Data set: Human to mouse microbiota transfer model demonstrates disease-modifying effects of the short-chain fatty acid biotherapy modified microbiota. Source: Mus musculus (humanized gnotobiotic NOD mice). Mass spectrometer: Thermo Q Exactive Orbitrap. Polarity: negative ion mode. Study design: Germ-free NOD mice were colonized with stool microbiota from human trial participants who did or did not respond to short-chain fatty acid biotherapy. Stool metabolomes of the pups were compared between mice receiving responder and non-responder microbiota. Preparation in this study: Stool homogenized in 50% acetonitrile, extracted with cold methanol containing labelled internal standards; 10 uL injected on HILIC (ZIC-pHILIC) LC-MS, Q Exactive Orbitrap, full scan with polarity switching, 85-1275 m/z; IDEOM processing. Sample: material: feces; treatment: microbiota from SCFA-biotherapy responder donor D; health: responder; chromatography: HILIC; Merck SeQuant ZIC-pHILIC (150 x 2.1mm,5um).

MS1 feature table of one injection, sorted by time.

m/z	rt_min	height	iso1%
175.0721	12.67	1.8e6	10
94.9803	12.67	1.8e6	-
278.0449	12.67	1.2e6	-
168.0775	12.67	1.1e6	-
300.0708	12.67	6.7e5	-
160.0401	12.67	3.7e5	-
321.0818	12.68	1.7e6	-
140.9779	12.68	1.5e6	-
304.0662	12.68	6.6e5	-
201.0513	12.68	3.9e5	-
385.1610	12.68	3.5e5	-
352.0422	12.70	2.1e6	14
250.0445	12.70	1.7e6	-
206.9495	12.70	1.6e6	-
266.0779	12.70	1.4e6	-
151.0609	12.70	1.1e6	-
381.1388	12.70	8.9e5	26
158.0455	12.70	8.5e5	-
283.0884	12.70	5.9e5	-
176.0925	12.70	3.5e5	-
213.0072	12.70	3.3e5	-
289.1400	12.71	2.1e6	15
222.0693	12.71	7.9e5	-
287.0343	12.71	7.9e5	-
286.1881	12.71	7.5e5	-
293.1115	12.71	6.5e5	-
243.0496	12.71	6.0e5	-
268.0826	12.71	6.0e5	-
287.1244	12.71	5.8e5	-
202.0598	12.71	4.8e5	-
297.1203	12.73	8.7e5	-
281.0880	12.73	4.9e5	-
374.0238	12.73	4.8e5	-
168.0664	12.73	4.2e5	-
513.3279	12.73	4.2e5	-
288.0721	12.73	4.0e5	-
124.0014	12.73	3.5e5	-
155.0347	12.73	3.4e5	-
178.0718	12.74	1.8e6	-
213.0386	12.74	6.5e5	-
